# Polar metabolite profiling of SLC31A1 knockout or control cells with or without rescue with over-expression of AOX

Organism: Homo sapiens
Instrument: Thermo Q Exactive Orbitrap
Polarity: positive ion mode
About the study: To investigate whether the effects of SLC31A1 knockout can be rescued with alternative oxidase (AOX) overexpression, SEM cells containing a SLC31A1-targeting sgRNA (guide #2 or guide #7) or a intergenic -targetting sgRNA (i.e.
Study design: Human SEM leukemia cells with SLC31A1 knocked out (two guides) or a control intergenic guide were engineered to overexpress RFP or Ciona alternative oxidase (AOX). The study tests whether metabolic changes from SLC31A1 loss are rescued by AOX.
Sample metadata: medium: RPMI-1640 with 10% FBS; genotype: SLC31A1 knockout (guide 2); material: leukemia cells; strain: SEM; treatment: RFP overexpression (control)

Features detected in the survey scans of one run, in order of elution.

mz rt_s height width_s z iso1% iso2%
295.084 489 1.7e5 31 - - -
410.083 489 1.4e5 12 - - -
366.138 489 1.3e5 75 - - -
148.097 489 1.1e5 37 - - -
304.102 489 8.8e4 36 - - -
132.102 489 8.3e4 15 - - -
516.119 489 7.9e4 13 - - -
323.079 489 7.4e4 58 - - -
354.102 489 6.4e4 10 - - -
407.080 490 1.4e5 34 - - -
345.102 490 8.0e4 10 - - -
666.129 492 2.3e5 10 - - -
329.097 492 1.3e5 16 - - -
376.094 492 1.2e5 37 - - -
459.171 492 5.5e4 15 - - -
238.092 493 2.5e5 30 - - -
203.056 493 1.1e5 39 - - -
278.106 493 1.1e5 16 - - -
402.112 493 9.9e4 94 - - -
372.091 493 6.7e4 13 - - -
215.103 493 6.7e4 12 - - -
332.074 495 4.1e5 12 - - -
270.108 495 2.1e5 28 - - -
123.989 495 1.5e5 16 - - -
236.150 495 7.3e4 9 - - -
250.988 495 6.6e4 27 - - -
403.114 495 6.1e4 13 - - -
291.068 496 3.9e5 19 - - -
314.084 496 9.3e4 12 - - -
563.108 496 7.7e4 6 - - -
628.130 496 7.6e4 31 - - -
294.118 496 6.4e4 16 - - -
178.071 498 4.2e5 31 - - -
347.057 498 2.2e5 24 - - -
340.076 498 1.4e5 11 - - -
401.068 498 8.0e4 33 - - -
259.140 498 7.2e4 9 - - -
228.050 498 6.6e4 8 - - -
308.133 498 6.5e4 25 - - -
395.013 498 6.4e4 9 - - -
317.047 498 6.0e4 9 - - -
344.107 499 4.4e5 12 - - -
231.047 499 1.8e5 10 - - -
349.123 499 1.2e5 40 - - -
384.102 499 1.1e5 22 - - -
279.158 499 7.1e4 33 - - -
488.150 499 6.6e4 13 - - -
346.123 499 5.9e4 9 - - -
458.085 499 5.8e4 13 - - -
348.139 501 2.3e5 19 - - -
584.144 501 1.4e5 13 - - -
314.097 501 1.3e5 15 - - -
346.112 501 1.2e5 34 - - -
288.069 501 9.8e4 25 - - -
431.057 501 8.5e4 16 - - -
205.118 501 7.9e4 24 - - -
390.059 501 7.8e4 13 - - -
225.048 501 7.3e4 15 - - -
187.108 501 6.9e4 6 - - -
222.116 501 6.7e4 15 - - -
318.117 501 5.7e4 13 - - -
152.071 501 5.6e4 18 - - -
432.123 502 7.5e4 18 - - -
444.134 502 7.4e4 28 - - -
531.157 502 6.8e4 13 - - -
275.124 502 6.0e4 7 - - -
311.108 502 6.0e4 13 - - -
322.095 502 5.8e4 12 - - -
435.116 502 5.6e4 6 - - -
338.097 504 2.3e5 19 - - -
512.160 504 1.4e5 12 - - -
274.056 504 1.4e5 13 - - -
263.123 504 8.3e4 8 - - -
174.076 505 3.5e5 21 - - -
274.092 505 3.4e5 21 - - -
332.095 505 2.7e5 15 - - -
328.103 505 1.2e5 16 - - -
157.049 505 9.1e4 28 - - -
595.113 505 8.9e4 21 - - -
124.073 505 8.7e4 10 - - -
295.102 505 6.9e4 28 - - -
363.139 505 6.3e4 9 - - -
420.317 505 6.1e4 19 - - -
341.096 505 4.6e4 10 - - -
107.065 507 4.1e5 10 - - -
78.067 507 3.7e5 12 - - -
156.066 507 2.0e5 49 - - -
196.073 507 2.0e5 22 - - -
333.059 507 1.2e5 12 - - -
88.112 507 1.1e5 18 - - -
556.148 507 1.0e5 31 - - -
401.212 507 8.7e4 21 - - -
446.085 507 7.4e4 18 - - -
120.061 507 6.5e4 9 - - -
332.061 507 6.0e4 7 - - -
412.143 507 5.6e4 7 - - -
132.060 508 3.2e5 10 - - -
293.086 508 3.2e5 34 - - -
363.069 508 2.6e5 10 - - -
358.114 508 1.7e5 12 - - -
